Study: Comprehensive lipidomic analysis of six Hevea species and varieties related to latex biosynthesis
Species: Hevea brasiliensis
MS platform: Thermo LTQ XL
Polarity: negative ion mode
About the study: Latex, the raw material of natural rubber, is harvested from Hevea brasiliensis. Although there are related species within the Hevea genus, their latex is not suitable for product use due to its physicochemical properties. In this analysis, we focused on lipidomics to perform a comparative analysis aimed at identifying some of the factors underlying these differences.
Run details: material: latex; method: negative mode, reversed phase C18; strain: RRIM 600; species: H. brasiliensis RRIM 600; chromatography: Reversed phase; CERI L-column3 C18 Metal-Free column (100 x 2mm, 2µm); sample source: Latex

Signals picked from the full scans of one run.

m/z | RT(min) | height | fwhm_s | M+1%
425.1 | 8.65 | 3.8e3 | 34 | -
880.4 | 8.68 | 1.9e3 | 29 | -
641.1 | 8.69 | 1.1e4 | 162 | -
503.1 | 8.69 | 6.6e3 | 82 | -
325.2 | 8.69 | 2.5e3 | 29 | -
573.4 | 8.81 | 2.2e4 | 15 | 36
485.3 | 8.81 | 7.6e3 | 20 | -
249.1 | 8.86 | 1.6e4 | 40 | -
637.1 | 8.86 | 5.3e3 | 54 | -
1129.3 | 8.96 | 7.5e3 | 285 | -
593.2 | 9.02 | 1.4e4 | 61 | 49
485.3 | 9.05 | 8.1e3 | 15 | -
1146.0 | 9.08 | 2.7e3 | 97 | -
250.1 | 9.11 | 2.4e3 | 14 | -
573.4 | 9.25 | 2.0e5 | 17 | 25
641.4 | 9.25 | 2.4e4 | 17 | -
513.4 | 9.25 | 2.2e4 | 17 | -
590.4 | 9.25 | 1.7e4 | 17 | -
572.4 | 9.25 | 1.3e4 | 17 | -
625.4 | 9.25 | 1.2e4 | 12 | -
563.4 | 9.25 | 1.0e4 | 21 | -
210.9 | 9.25 | 2.9e3 | 20 | -
485.3 | 9.46 | 9.3e3 | 21 | -
637.1 | 9.60 | 1.1e4 | 110 | 51
1190.6 | 9.60 | 2.1e3 | 44 | -
543.1 | 9.65 | 7.0e3 | 51 | -
250.2 | 9.65 | 2.5e3 | 25 | -
210.9 | 9.71 | 2.6e3 | 28 | -
486.3 | 9.75 | 3.6e3 | 70 | -
425.1 | 9.93 | 4.9e3 | 67 | -
642.1 | 9.96 | 3.6e3 | 70 | -
485.3 | 9.97 | 9.7e3 | 24 | -
757.2 | 9.97 | 3.0e3 | 23 | -
543.0 | 10.00 | 6.0e3 | 10 | -
502.1 | 10.00 | 5.2e3 | 141 | -
249.1 | 10.07 | 1.5e4 | 76 | -
621.2 | 10.08 | 3.0e3 | 14 | -
713.2 | 10.15 | 2.6e3 | 24 | -
729.2 | 10.15 | 2.5e3 | 16 | -
473.3 | 10.28 | 2.2e3 | 5 | -
1146.0 | 10.39 | 2.9e3 | 100 | -
517.1 | 10.47 | 3.1e3 | 63 | -
485.3 | 10.50 | 6.4e3 | 22 | -
729.2 | 10.50 | 3.6e3 | 50 | -
387.1 | 10.66 | 2.0e3 | 14 | -
757.2 | 10.72 | 3.8e3 | 29 | -
621.2 | 10.76 | 2.2e3 | 15 | -
577.2 | 10.82 | 3.8e3 | 72 | -
233.2 | 10.84 | 6.8e3 | 56 | -
250.2 | 10.84 | 2.5e3 | 15 | -
594.2 | 10.88 | 5.1e3 | 142 | -
880.4 | 10.88 | 2.3e3 | 4 | -
233.2 | 10.94 | 6.4e3 | 8 | -
485.3 | 10.94 | 5.8e3 | 40 | -
249.1 | 10.97 | 1.5e4 | 66 | -
543.1 | 11.01 | 6.6e3 | 186 | -
713.2 | 11.02 | 7.8e3 | 40 | -
944.9 | 11.07 | 4.6e3 | 33 | -
250.2 | 11.07 | 2.5e3 | 14 | -
1262.7 | 11.17 | 2.3e3 | 30 | -
477.2 | 11.22 | 2.3e3 | 12 | -
637.1 | 11.25 | 6.1e3 | 120 | -
757.2 | 11.25 | 3.4e3 | 25 | -
250.2 | 11.30 | 3.3e3 | 12 | -
233.1 | 11.41 | 4.7e3 | 6 | -
642.1 | 11.46 | 3.5e3 | 151 | -
994.9 | 11.51 | 6.6e3 | 23 | -
485.3 | 11.51 | 5.5e3 | 65 | -
503.1 | 11.51 | 3.2e3 | 9 | -
685.2 | 11.51 | 2.7e3 | 8 | -
880.4 | 11.51 | 2.0e3 | 11 | -
1190.6 | 11.53 | 2.1e3 | 23 | -
1262.7 | 11.59 | 2.5e3 | 20 | -
501.1 | 11.65 | 1.3e4 | 41 | -
517.1 | 11.65 | 3.0e3 | 57 | -
789.2 | 11.65 | 2.9e3 | 14 | -
503.1 | 11.65 | 2.0e3 | 21 | -
729.2 | 11.77 | 3.7e3 | 86 | -
757.2 | 11.77 | 3.6e3 | 23 | -
295.0 | 11.79 | 1.6e3 | 12 | -
1146.0 | 11.80 | 2.5e3 | 20 | -
1122.3 | 11.86 | 2.9e3 | 171 | -
1044.9 | 11.94 | 7.4e3 | 19 | -
757.2 | 11.97 | 3.8e3 | 13 | -
477.3 | 12.07 | 3.2e3 | 14 | -
880.4 | 12.09 | 2.3e3 | 32 | -
638.2 | 12.09 | 2.0e3 | 23 | -
213.1 | 12.09 | 1.4e3 | 18 | -
501.1 | 12.10 | 1.3e4 | 49 | -
789.2 | 12.10 | 3.0e3 | 37 | -
233.2 | 12.25 | 6.4e3 | 107 | -
715.2 | 12.33 | 2.7e3 | 48 | -
729.4 | 12.38 | 2.0e4 | 14 | -
1094.9 | 12.38 | 8.9e3 | 18 | -
250.1 | 12.38 | 2.6e3 | 44 | -
1146.0 | 12.45 | 2.4e3 | 27 | -
477.2 | 12.58 | 2.7e3 | 17 | -
757.2 | 12.67 | 2.1e3 | 13 | -
249.1 | 12.69 | 1.6e4 | 72 | -
1262.7 | 12.75 | 2.3e3 | 22 | -
